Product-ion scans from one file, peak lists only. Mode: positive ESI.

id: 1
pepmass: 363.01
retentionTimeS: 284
productMz: [229.10, 230.07, 246.78, 249.21, 262.94, 264.02, 272.05, 273.00, 281.03, 281.79, 299.09, 302.95, 317.01, 325.95, 326.99, 332.10, 334.30, 344.04, 345.00, 346.15, 352.96, 353.85]
y: [16, 17, 18, 17, 21, 15, 634, 1000, 788, 135, 25, 18, 15, 16, 57, 31, 23, 112, 123, 30, 109, 33]

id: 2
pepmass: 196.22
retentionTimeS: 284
productMz: [109.92, 124.99, 136.90, 138.99, 149.00, 149.97, 151.04, 152.13, 152.96, 153.88, 154.96, 164.99, 166.95, 167.97, 169.06, 172.89, 177.03, 177.99, 179.06, 184.00, 186.54, 187.14]
y: [85, 86, 60, 47, 66, 86, 61, 64, 126, 207, 71, 53, 313, 78, 133, 49, 1000, 574, 271, 66, 98, 69]

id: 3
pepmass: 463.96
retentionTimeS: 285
productMz: [147.04, 148.05, 241.06, 282.90, 300.96, 301.88, 315.97, 316.95, 342.85, 358.06, 365.08, 373.00, 373.54, 374.22, 402.86, 404.14, 417.88, 420.14, 445.14, 446.01, 447.00, 453.94]
y: [465, 147, 188, 127, 155, 118, 883, 842, 133, 120, 251, 410, 235, 111, 535, 156, 125, 163, 384, 1000, 433, 124]

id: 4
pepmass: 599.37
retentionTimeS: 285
productMz: [323.16, 324.24, 325.15, 337.27, 338.14, 341.10, 342.13, 351.21, 352.19, 370.22, 419.01, 427.15, 427.89, 507.98, 508.81, 525.23, 553.03, 579.59, 580.34, 581.35, 582.31, 583.23]
y: [249, 295, 73, 40, 132, 80, 100, 51, 86, 37, 40, 64, 47, 38, 62, 94, 52, 63, 1000, 210, 63, 137]

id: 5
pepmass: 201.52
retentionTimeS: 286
productMz: [95.06, 105.02, 107.03, 119.03, 120.91, 130.96, 141.08, 145.00, 154.95, 155.64, 157.03, 157.98, 158.99, 160.10, 169.88, 170.57, 172.94, 182.88, 183.98, 189.46, 191.41, 192.05]
y: [114, 160, 118, 160, 111, 226, 75, 1000, 179, 125, 104, 90, 906, 84, 120, 479, 442, 398, 474, 82, 847, 243]

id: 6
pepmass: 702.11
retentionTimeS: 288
productMz: [358.89, 359.94, 420.17, 445.07, 521.09, 527.08, 529.82, 539.06, 553.90, 555.04, 556.05, 565.07, 579.86, 581.06, 640.99, 655.06, 656.14, 657.12, 682.20, 683.27, 684.23, 685.32]
y: [566, 621, 214, 176, 322, 574, 472, 232, 238, 284, 177, 177, 291, 302, 457, 542, 239, 211, 456, 1000, 695, 326]

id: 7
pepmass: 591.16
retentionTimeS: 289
productMz: [247.91, 249.03, 275.06, 335.25, 364.95, 409.91, 410.92, 419.07, 419.85, 424.05, 482.91, 483.92, 484.89, 499.97, 500.85, 516.11, 530.97, 543.81, 544.77, 572.14, 573.18, 574.16]
y: [195, 365, 192, 223, 429, 281, 565, 259, 379, 195, 246, 718, 367, 272, 294, 215, 460, 519, 903, 1000, 917, 281]

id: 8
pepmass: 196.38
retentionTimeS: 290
productMz: [70.06, 95.99, 109.96, 121.99, 123.96, 125.02, 137.08, 149.99, 151.04, 151.98, 152.97, 153.99, 155.02, 165.12, 166.94, 167.96, 168.98, 177.06, 178.02, 178.97, 180.00, 186.62]
y: [231, 189, 583, 173, 169, 203, 162, 362, 163, 349, 222, 312, 197, 184, 691, 449, 437, 621, 1000, 840, 217, 401]

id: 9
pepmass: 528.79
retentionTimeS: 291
productMz: [185.01, 202.96, 304.99, 347.04, 348.05, 349.08, 365.03, 365.96, 367.02, 407.08, 437.04, 467.05, 468.05, 469.02, 509.10, 510.10, 511.07]
y: [19, 19, 17, 752, 159, 29, 1000, 199, 46, 12, 16, 390, 117, 35, 184, 70, 29]

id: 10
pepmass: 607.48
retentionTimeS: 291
productMz: [264.93, 354.19, 365.00, 426.02, 427.04, 435.03, 435.84, 436.71, 449.24, 460.00, 477.17, 507.17, 508.19, 516.03, 516.87, 533.08, 547.13, 560.88, 565.23, 588.10, 589.12, 590.21]
y: [60, 86, 135, 58, 74, 755, 1000, 46, 41, 46, 71, 99, 52, 109, 248, 171, 68, 410, 42, 131, 204, 103]

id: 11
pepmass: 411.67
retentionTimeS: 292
productMz: [244.89, 248.95, 286.91, 291.01, 294.04, 298.13, 304.77, 305.84, 320.90, 338.12, 350.94, 351.97, 354.06, 364.93, 365.98, 381.11, 382.36, 382.91, 383.73, 392.20, 393.03, 394.12]
y: [59, 105, 37, 138, 76, 57, 156, 52, 90, 66, 1000, 233, 49, 957, 228, 48, 575, 454, 190, 46, 233, 132]

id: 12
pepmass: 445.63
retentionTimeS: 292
productMz: [264.96, 282.96, 314.00, 315.99, 338.40, 338.95, 346.96, 354.41, 355.11, 355.62, 362.41, 363.97, 384.13, 384.97, 386.02, 398.77, 400.16, 426.17, 427.07, 428.09, 428.95, 429.96]
y: [108, 40, 53, 59, 51, 47, 41, 917, 1000, 75, 48, 45, 60, 47, 49, 647, 49, 106, 231, 210, 603, 103]

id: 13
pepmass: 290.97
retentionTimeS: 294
productMz: [159.03, 161.04, 174.90, 199.92, 200.51, 214.99, 219.06, 229.91, 230.92, 232.96, 234.86, 243.99, 244.90, 246.06, 247.91, 262.04, 263.04, 272.04, 273.04, 274.05, 275.04, 280.89]
y: [45, 97, 80, 1000, 51, 25, 142, 35, 102, 29, 36, 42, 25, 41, 29, 28, 42, 343, 190, 36, 29, 251]

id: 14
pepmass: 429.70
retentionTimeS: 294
productMz: [187.00, 204.93, 214.90, 250.38, 250.95, 267.98, 339.28, 340.04, 340.93, 348.79, 358.73, 369.93, 376.80, 382.84, 394.16, 394.83, 399.62, 410.14, 411.03, 412.14, 420.62, 421.33]
y: [120, 316, 143, 176, 118, 191, 512, 386, 247, 1000, 254, 167, 490, 177, 125, 369, 171, 203, 723, 686, 218, 294]

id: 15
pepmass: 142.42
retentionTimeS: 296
productMz: [59.98, 74.00, 83.00, 83.98, 95.97, 96.96, 97.93, 99.95, 100.84, 112.88, 113.88, 114.95, 121.15, 122.50, 123.96, 124.94, 128.06, 129.81, 130.33, 131.25, 132.71, 134.66]
y: [354, 252, 67, 346, 293, 325, 289, 60, 101, 57, 302, 53, 103, 82, 1000, 446, 69, 104, 308, 283, 72, 131]

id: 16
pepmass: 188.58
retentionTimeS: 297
productMz: [60.04, 86.02, 111.95, 126.05, 128.00, 128.92, 130.05, 142.04, 142.99, 145.99, 146.92, 152.95, 153.98, 160.83, 169.98, 171.00, 171.97]
y: [16, 27, 299, 16, 15, 790, 77, 11, 42, 24, 12, 14, 141, 10, 121, 263, 1000]

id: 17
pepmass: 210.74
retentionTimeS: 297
productMz: [86.03, 95.91, 123.99, 149.94, 150.96, 152.08, 164.07, 165.01, 165.93, 166.95, 167.96, 168.86, 180.34, 181.05, 182.02, 183.04, 186.66, 192.01, 192.93, 193.96, 200.59, 201.13]
y: [86, 186, 133, 352, 152, 105, 302, 180, 90, 112, 137, 474, 63, 83, 177, 588, 124, 890, 1000, 461, 99, 190]

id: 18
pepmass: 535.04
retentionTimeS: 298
productMz: [190.93, 191.92, 192.87, 311.89, 354.05, 362.42, 363.17, 363.85, 365.05, 406.08, 413.92, 415.09, 443.19, 444.01, 445.04, 473.91, 474.98, 488.90, 490.13, 515.96, 517.05, 518.07]
y: [181, 1000, 73, 69, 117, 473, 69, 69, 101, 65, 72, 73, 68, 207, 87, 135, 117, 102, 73, 287, 251, 99]

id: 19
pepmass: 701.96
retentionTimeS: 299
productMz: [357.95, 359.03, 360.00, 520.98, 522.07, 527.04, 529.52, 530.44, 539.12, 554.11, 555.07, 555.98, 579.90, 585.20, 610.72, 641.03, 654.93, 656.13, 682.18, 683.22, 684.29, 685.25]
y: [227, 986, 566, 601, 286, 757, 514, 477, 221, 421, 233, 223, 612, 365, 455, 325, 535, 427, 725, 1000, 604, 223]

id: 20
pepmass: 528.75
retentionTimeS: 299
productMz: [184.90, 202.87, 305.06, 346.99, 347.99, 348.98, 365.02, 366.01, 367.06, 437.06, 438.04, 467.04, 468.07, 469.11, 497.03, 509.02, 510.01, 511.00]
y: [22, 18, 13, 771, 175, 33, 1000, 175, 54, 17, 11, 418, 136, 31, 12, 172, 81, 27]

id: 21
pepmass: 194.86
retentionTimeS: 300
productMz: [123.00, 124.07, 124.93, 133.97, 137.91, 147.93, 148.99, 149.94, 150.96, 151.91, 152.86, 163.99, 164.86, 165.97, 166.95, 174.56, 175.99, 176.98, 177.97, 182.89, 184.96, 185.49]
y: [197, 158, 151, 208, 480, 496, 253, 288, 244, 290, 918, 475, 189, 242, 684, 179, 877, 1000, 301, 367, 619, 224]

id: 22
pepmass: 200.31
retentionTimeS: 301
productMz: [87.98, 101.99, 104.98, 108.96, 129.02, 145.00, 152.97, 153.99, 155.01, 155.98, 156.99, 158.95, 169.95, 170.83, 171.96, 172.93, 176.80, 180.95, 181.97, 183.00, 190.96, 191.51]
y: [54, 60, 44, 74, 149, 142, 80, 88, 304, 80, 45, 265, 428, 62, 57, 45, 51, 288, 336, 903, 1000, 68]

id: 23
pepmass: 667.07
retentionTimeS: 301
productMz: [324.12, 485.85, 486.88, 494.99, 496.05, 520.11, 523.10, 524.06, 527.05, 549.10, 550.14, 592.43, 605.20, 606.08, 606.91, 619.17, 619.72, 620.32, 621.12, 647.38, 648.26, 649.27]
y: [429, 568, 332, 548, 365, 255, 613, 216, 811, 262, 258, 242, 465, 300, 376, 327, 194, 266, 286, 896, 880, 1000]

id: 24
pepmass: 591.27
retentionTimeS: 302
productMz: [247.87, 249.03, 335.16, 339.41, 365.05, 410.07, 410.93, 419.10, 419.87, 423.99, 425.01, 443.95, 458.14, 483.86, 484.84, 500.95, 531.05, 544.08, 544.95, 572.14, 573.18, 574.15]
y: [199, 273, 221, 201, 396, 222, 610, 417, 284, 173, 173, 198, 176, 517, 435, 320, 198, 608, 494, 731, 1000, 277]

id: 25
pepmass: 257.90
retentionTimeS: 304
productMz: [88.97, 103.00, 104.04, 111.94, 129.01, 140.01, 140.87, 157.93, 159.15, 166.85, 197.02, 197.98, 210.99, 211.98, 212.98, 214.06, 222.09, 230.67, 238.99, 239.99, 241.11, 248.25]
y: [15, 23, 292, 13, 21, 1000, 27, 17, 14, 22, 24, 15, 19, 28, 49, 70, 21, 13, 114, 121, 70, 21]

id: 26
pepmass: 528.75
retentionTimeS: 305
productMz: [184.91, 203.13, 304.97, 347.02, 348.01, 349.01, 365.02, 366.04, 367.05, 407.07, 437.01, 467.02, 468.03, 468.98, 509.09, 510.09, 511.11]
y: [21, 27, 16, 771, 134, 34, 1000, 159, 44, 12, 16, 400, 95, 24, 168, 81, 24]

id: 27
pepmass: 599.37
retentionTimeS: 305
productMz: [306.16, 323.19, 324.14, 325.20, 337.22, 338.18, 341.16, 342.14, 351.26, 352.22, 355.31, 370.21, 419.07, 427.19, 428.05, 508.41, 525.01, 553.11, 580.27, 581.26, 582.20, 583.18]
y: [39, 254, 298, 63, 70, 96, 89, 108, 46, 104, 41, 44, 59, 79, 38, 55, 73, 44, 1000, 216, 77, 154]

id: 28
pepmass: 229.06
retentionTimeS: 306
productMz: [70.03, 100.10, 113.96, 114.93, 115.97, 138.93, 151.00, 158.95, 165.94, 167.91, 168.94, 175.06, 183.02, 184.01, 185.97, 192.96, 194.02, 201.02, 210.03, 211.03, 212.03, 213.02]
y: [32, 31, 52, 49, 255, 27, 33, 69, 48, 47, 91, 86, 91, 94, 495, 169, 34, 23, 342, 1000, 275, 27]

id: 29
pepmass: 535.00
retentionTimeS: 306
productMz: [190.99, 191.91, 193.06, 311.93, 354.09, 362.09, 362.65, 363.20, 363.80, 364.91, 414.00, 444.05, 444.97, 463.10, 473.93, 474.99, 488.98, 490.22, 515.31, 516.12, 517.21, 524.90]
y: [133, 1000, 73, 74, 109, 357, 430, 117, 95, 66, 93, 156, 89, 85, 211, 97, 64, 69, 58, 447, 392, 67]

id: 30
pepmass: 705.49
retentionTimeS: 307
productMz: [361.99, 362.90, 381.05, 388.13, 506.15, 524.03, 524.99, 533.10, 533.71, 534.29, 543.05, 557.98, 559.05, 614.93, 643.50, 644.99, 657.91, 658.92, 659.81, 686.23, 687.20, 688.27]
y: [192, 241, 81, 82, 89, 125, 291, 1000, 396, 149, 231, 86, 72, 206, 90, 156, 88, 152, 69, 255, 249, 95]

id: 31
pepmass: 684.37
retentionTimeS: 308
productMz: [340.14, 340.99, 401.02, 427.23, 503.10, 511.94, 521.10, 527.24, 528.23, 537.08, 543.15, 554.10, 563.09, 565.03, 593.03, 623.05, 637.02, 639.18, 640.19, 665.19, 666.24, 667.34]
y: [103, 352, 119, 161, 219, 224, 217, 644, 157, 202, 225, 167, 180, 163, 103, 309, 197, 165, 154, 1000, 403, 268]

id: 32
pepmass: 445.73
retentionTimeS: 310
productMz: [203.01, 265.00, 313.98, 316.08, 338.78, 354.01, 354.90, 355.67, 363.02, 364.28, 384.09, 385.02, 386.11, 398.82, 400.10, 414.95, 416.04, 426.15, 427.12, 428.11, 428.92, 429.87]
y: [37, 97, 33, 30, 51, 130, 1000, 93, 52, 29, 46, 46, 27, 377, 40, 27, 26, 49, 172, 131, 329, 62]

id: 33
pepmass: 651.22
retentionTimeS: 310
productMz: [308.11, 309.05, 351.21, 365.22, 470.06, 478.38, 479.32, 490.14, 505.09, 507.17, 508.16, 535.15, 536.29, 552.11, 575.22, 590.19, 591.19, 604.15, 605.17, 632.12, 633.21, 634.15]
y: [115, 109, 167, 121, 199, 256, 179, 118, 108, 163, 318, 150, 110, 201, 121, 356, 254, 361, 155, 1000, 824, 159]

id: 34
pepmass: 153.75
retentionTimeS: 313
productMz: [80.88, 83.01, 92.96, 94.94, 96.91, 107.12, 108.96, 109.98, 110.93, 111.87, 112.89, 120.92, 122.96, 124.96, 125.98, 129.81, 133.18, 134.97, 135.93, 136.94, 141.35, 143.94]
y: [19, 14, 49, 73, 28, 28, 70, 40, 86, 1000, 12, 23, 23, 65, 36, 345, 11, 313, 244, 18, 30, 12]

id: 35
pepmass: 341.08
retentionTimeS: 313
productMz: [193.93, 210.99, 212.05, 227.03, 241.15, 250.66, 256.22, 259.53, 260.12, 273.05, 279.05, 280.01, 280.96, 295.08, 296.19, 305.19, 310.66, 322.10, 323.08, 324.01, 324.92, 331.82]
y: [26, 26, 26, 24, 31, 38, 23, 369, 95, 20, 21, 46, 43, 59, 39, 136, 39, 162, 1000, 100, 42, 143]

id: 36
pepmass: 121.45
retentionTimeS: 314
productMz: [73.10, 75.05, 79.01, 81.09, 92.95, 94.03, 101.01, 103.05, 105.06, 109.68, 111.80, 112.52]
y: [25, 49, 140, 11, 1000, 74, 15, 79, 198, 70, 39, 35]

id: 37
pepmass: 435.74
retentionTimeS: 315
productMz: [203.00, 228.96, 263.86, 273.00, 344.97, 345.77, 346.99, 353.48, 354.11, 354.62, 367.03, 388.88, 390.36, 391.02, 392.04, 405.07, 407.10, 416.16, 417.09, 418.07, 426.03]
y: [21, 29, 29, 29, 149, 29, 74, 13, 116, 14, 12, 14, 10, 1000, 129, 24, 23, 12, 34, 21, 28]

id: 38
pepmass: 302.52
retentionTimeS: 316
productMz: [116.09, 146.96, 170.93, 184.91, 185.89, 189.00, 203.11, 213.04, 226.93, 241.01, 243.04, 244.91, 256.05, 257.03, 258.06, 271.98, 273.02, 283.06, 284.06, 285.05, 286.00, 293.67]
y: [196, 189, 356, 101, 125, 95, 89, 353, 84, 126, 117, 288, 434, 182, 142, 100, 121, 335, 942, 1000, 104, 86]

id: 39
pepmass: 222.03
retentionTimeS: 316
productMz: [103.99, 133.98, 135.12, 151.09, 152.92, 161.01, 165.08, 175.00, 175.99, 177.01, 177.93, 180.96, 185.01, 185.98, 192.88, 193.99, 198.92, 202.98, 203.96, 205.01, 212.03, 212.74]
y: [521, 105, 74, 49, 52, 83, 121, 638, 185, 131, 204, 76, 48, 60, 205, 77, 77, 1000, 435, 131, 78, 82]

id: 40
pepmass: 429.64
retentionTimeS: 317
productMz: [187.02, 205.04, 214.90, 250.86, 267.97, 338.81, 339.55, 340.11, 340.86, 348.56, 349.16, 358.55, 376.84, 394.44, 394.97, 399.36, 410.12, 411.09, 412.10, 412.99, 420.64, 421.19]
y: [158, 529, 224, 407, 233, 166, 377, 218, 259, 922, 363, 259, 876, 312, 474, 181, 380, 1000, 867, 288, 229, 220]

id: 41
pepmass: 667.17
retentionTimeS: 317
productMz: [324.00, 365.10, 379.28, 429.13, 485.96, 486.95, 494.36, 495.16, 504.06, 520.05, 523.19, 524.09, 525.15, 527.07, 606.15, 607.16, 609.21, 620.24, 621.22, 647.31, 648.21, 649.27]
y: [228, 130, 213, 147, 222, 120, 120, 213, 148, 128, 132, 188, 137, 663, 309, 245, 120, 275, 208, 459, 1000, 737]

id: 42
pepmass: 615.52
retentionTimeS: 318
productMz: [414.08, 435.00, 443.10, 443.65, 444.18, 454.10, 468.00, 496.11, 497.13, 498.10, 514.06, 515.08, 524.07, 524.84, 554.11, 557.12, 567.87, 569.02, 579.20, 596.13, 597.16, 598.18]
y: [200, 75, 1000, 229, 130, 52, 29, 189, 97, 41, 106, 35, 42, 104, 56, 70, 29, 52, 66, 171, 338, 112]

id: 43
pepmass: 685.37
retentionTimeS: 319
productMz: [341.99, 342.97, 429.02, 434.11, 467.12, 503.97, 504.97, 512.87, 523.12, 527.17, 528.12, 554.96, 585.15, 624.93, 638.01, 639.09, 640.28, 648.39, 649.20, 666.15, 667.17, 668.18]
y: [462, 277, 957, 293, 195, 206, 241, 234, 204, 643, 168, 217, 285, 241, 245, 273, 339, 292, 224, 823, 1000, 375]

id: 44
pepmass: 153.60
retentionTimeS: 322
productMz: [93.06, 95.05, 97.10, 107.11, 109.00, 109.86, 110.97, 111.89, 117.07, 121.07, 123.02, 123.98, 124.96, 126.06, 129.03, 129.84, 134.97, 135.92, 143.78, 144.73]
y: [29, 50, 21, 28, 71, 112, 102, 1000, 12, 28, 45, 13, 97, 32, 20, 323, 346, 428, 39, 11]

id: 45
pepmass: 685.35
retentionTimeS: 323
productMz: [324.86, 342.01, 342.96, 360.96, 429.04, 434.06, 486.40, 486.95, 503.96, 504.79, 512.41, 513.15, 527.03, 549.08, 624.80, 638.79, 648.44, 649.02, 649.73, 666.19, 667.06, 668.06]
y: [354, 762, 548, 222, 589, 431, 550, 229, 359, 721, 249, 405, 518, 208, 272, 522, 477, 406, 220, 670, 1000, 381]

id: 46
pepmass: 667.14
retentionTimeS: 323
productMz: [323.98, 324.96, 365.07, 379.17, 393.18, 486.05, 487.05, 494.87, 495.93, 523.11, 524.14, 527.05, 549.18, 575.91, 605.25, 606.30, 607.28, 620.17, 621.23, 647.32, 648.16, 649.22]
y: [220, 171, 250, 177, 181, 232, 181, 426, 235, 292, 234, 792, 186, 170, 307, 508, 173, 295, 188, 558, 814, 1000]

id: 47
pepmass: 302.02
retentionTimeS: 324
productMz: [115.95, 130.07, 147.00, 170.96, 172.04, 186.03, 189.06, 213.01, 220.08, 226.10, 241.01, 243.08, 244.96, 254.93, 255.98, 256.92, 273.01, 282.95, 284.01, 284.96, 291.92, 292.88]
y: [232, 112, 128, 250, 129, 283, 107, 199, 104, 106, 117, 105, 455, 240, 345, 219, 150, 935, 1000, 621, 182, 103]

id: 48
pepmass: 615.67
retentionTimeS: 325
productMz: [314.96, 414.06, 415.07, 435.06, 443.09, 443.69, 444.26, 454.16, 468.19, 496.09, 497.16, 498.15, 514.11, 524.87, 554.14, 557.07, 568.98, 579.25, 580.23, 596.16, 597.12, 598.16]
y: [38, 202, 65, 75, 1000, 276, 117, 43, 43, 229, 145, 48, 97, 110, 68, 91, 49, 77, 38, 193, 371, 174]

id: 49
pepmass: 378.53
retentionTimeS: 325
productMz: [243.00, 243.97, 244.95, 247.00, 256.90, 261.01, 262.03, 292.97, 297.17, 316.98, 318.00, 319.09, 331.76, 333.10, 334.08, 341.11, 342.15, 348.98, 359.09, 360.03, 361.00, 362.01]
y: [1000, 144, 23, 30, 23, 33, 38, 26, 28, 35, 39, 27, 62, 33, 40, 34, 24, 23, 369, 197, 178, 25]

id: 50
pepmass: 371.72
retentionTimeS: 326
productMz: [117.94, 147.02, 190.93, 254.03, 255.04, 256.09, 259.04, 272.09, 280.97, 281.50, 291.00, 310.88, 325.06, 326.09, 327.00, 327.99, 343.17, 353.09, 354.06, 354.98, 361.83, 362.74]
y: [173, 11, 87, 847, 35, 17, 25, 15, 1000, 153, 17, 14, 17, 23, 28, 17, 14, 105, 82, 267, 15, 15]

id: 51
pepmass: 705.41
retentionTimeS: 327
productMz: [362.01, 362.98, 381.04, 509.12, 524.90, 533.09, 533.84, 543.11, 544.16, 558.07, 585.04, 614.43, 615.05, 644.98, 646.01, 658.48, 659.17, 660.19, 661.26, 686.19, 687.21, 688.28]
y: [467, 562, 160, 186, 804, 1000, 726, 495, 170, 271, 268, 231, 189, 550, 144, 322, 344, 311, 140, 722, 795, 186]

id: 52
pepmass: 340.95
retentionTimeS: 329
productMz: [192.93, 209.02, 210.96, 212.07, 228.14, 241.08, 242.21, 250.58, 259.66, 270.07, 280.04, 281.02, 295.04, 297.04, 305.20, 310.68, 322.05, 323.09, 324.10, 324.93, 331.40, 332.11]
y: [23, 21, 29, 28, 23, 26, 25, 29, 443, 26, 30, 43, 71, 24, 156, 29, 223, 1000, 88, 48, 97, 68]

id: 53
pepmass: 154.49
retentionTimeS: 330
productMz: [60.06, 95.03, 96.11, 99.07, 107.85, 110.07, 111.04, 112.06, 112.95, 115.02, 124.02, 126.02, 127.05, 130.79, 132.61, 134.41, 135.90, 136.88, 143.50, 144.38, 145.00, 145.87]
y: [188, 438, 37, 41, 46, 245, 41, 256, 182, 52, 41, 636, 309, 50, 37, 115, 1000, 377, 35, 174, 60, 97]

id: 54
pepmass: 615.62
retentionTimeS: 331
productMz: [365.03, 414.06, 415.03, 435.03, 443.09, 443.78, 453.99, 496.08, 497.08, 498.10, 514.12, 515.08, 524.31, 525.13, 554.16, 557.06, 568.97, 579.23, 596.22, 597.17, 598.21, 599.20]
y: [36, 180, 37, 56, 1000, 345, 52, 218, 106, 47, 100, 31, 48, 43, 51, 87, 42, 68, 188, 334, 126, 31]

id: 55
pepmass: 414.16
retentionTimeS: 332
productMz: [136.03, 250.88, 280.85, 292.98, 301.05, 302.07, 306.94, 324.15, 338.15, 352.94, 354.03, 355.07, 366.94, 368.04, 369.07, 376.88, 383.30, 384.56, 395.02, 396.03, 397.05, 404.38]
y: [66, 81, 76, 96, 1000, 166, 72, 143, 73, 497, 153, 82, 557, 136, 111, 118, 103, 535, 736, 448, 289, 96]

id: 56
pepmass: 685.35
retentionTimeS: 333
productMz: [324.90, 341.98, 342.92, 361.10, 429.11, 434.09, 486.18, 486.90, 504.00, 504.81, 513.18, 513.71, 527.06, 538.12, 625.08, 637.94, 638.93, 648.61, 666.23, 666.81, 667.33, 668.31]
y: [238, 870, 532, 249, 689, 498, 270, 528, 389, 678, 338, 321, 478, 240, 239, 312, 495, 1000, 857, 661, 659, 272]

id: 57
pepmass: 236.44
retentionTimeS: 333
productMz: [109.98, 118.01, 137.95, 148.90, 158.92, 162.00, 163.03, 165.01, 165.96, 167.03, 175.01, 178.98, 179.99, 190.00, 190.99, 191.97, 207.00, 207.97, 208.96, 217.09, 218.04, 218.98]
y: [362, 295, 116, 195, 279, 423, 89, 124, 866, 146, 84, 1000, 174, 218, 172, 184, 592, 85, 223, 472, 677, 264]

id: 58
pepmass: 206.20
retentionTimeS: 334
productMz: [75.93, 121.11, 122.97, 129.96, 133.07, 133.97, 135.00, 136.98, 145.01, 146.88, 148.96, 159.02, 160.10, 160.99, 161.82, 162.97, 176.97, 178.13, 187.01, 187.96, 188.95, 193.30]
y: [30, 15, 17, 72, 14, 37, 54, 19, 23, 27, 38, 24, 31, 28, 44, 20, 25, 20, 245, 1000, 152, 30]

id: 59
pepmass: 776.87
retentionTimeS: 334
productMz: [365.03, 434.14, 435.02, 495.09, 524.20, 524.76, 527.01, 554.99, 568.83, 605.29, 606.13, 657.29, 660.43, 686.07, 716.10, 729.91, 731.12, 755.78, 757.41, 758.33, 759.09, 760.21]
y: [855, 256, 811, 437, 456, 193, 146, 158, 143, 389, 548, 186, 268, 241, 258, 373, 758, 122, 920, 1000, 593, 256]

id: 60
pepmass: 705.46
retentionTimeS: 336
productMz: [361.02, 362.10, 363.10, 381.02, 506.17, 523.94, 525.12, 533.10, 533.65, 534.21, 543.03, 544.08, 558.15, 584.96, 644.18, 645.16, 646.15, 659.01, 659.73, 685.93, 686.92, 688.24]
y: [87, 335, 224, 107, 152, 106, 302, 1000, 256, 250, 492, 91, 184, 117, 115, 288, 106, 95, 208, 131, 828, 212]

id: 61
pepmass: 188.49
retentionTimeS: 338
productMz: [59.99, 85.95, 111.93, 126.05, 128.43, 128.98, 129.95, 142.04, 142.89, 144.97, 145.94, 146.94, 153.04, 153.95, 158.87, 159.93, 161.02, 169.99, 170.99, 171.97]
y: [12, 19, 272, 15, 109, 654, 79, 36, 41, 13, 48, 24, 30, 123, 11, 14, 16, 270, 272, 1000]

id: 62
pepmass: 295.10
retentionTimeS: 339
productMz: [123.00, 148.95, 165.94, 171.93, 196.88, 233.15, 234.01, 234.92, 247.99, 248.90, 249.99, 251.01, 251.91, 259.13, 264.11, 267.08, 276.03, 276.99, 277.99, 285.23, 286.12, 287.00]
y: [24, 34, 311, 33, 32, 27, 69, 45, 57, 193, 53, 26, 54, 85, 24, 31, 1000, 488, 85, 34, 35, 23]

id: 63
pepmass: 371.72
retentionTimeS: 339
productMz: [117.95, 190.95, 240.04, 254.09, 255.09, 256.05, 259.05, 280.99, 281.54, 282.14, 290.66, 306.97, 310.96, 325.15, 326.96, 328.95, 352.10, 353.08, 354.14, 354.98, 361.83, 362.69]
y: [102, 58, 17, 642, 18, 15, 18, 1000, 163, 17, 22, 14, 32, 19, 12, 12, 23, 89, 67, 205, 12, 19]

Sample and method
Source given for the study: Data from multiple bacteria
Acquired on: LTQ FT
Preparation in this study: Direct infusion of bacterial extracts or nanoDESI-MS/MS sampling from agar cultures on LTQ FT instrument.
Medium: ISP2 agar
Method: nanoDESI-MS/MS direct sampling
Dataset: Molecular networking as a dereplication strategy -Figure 4
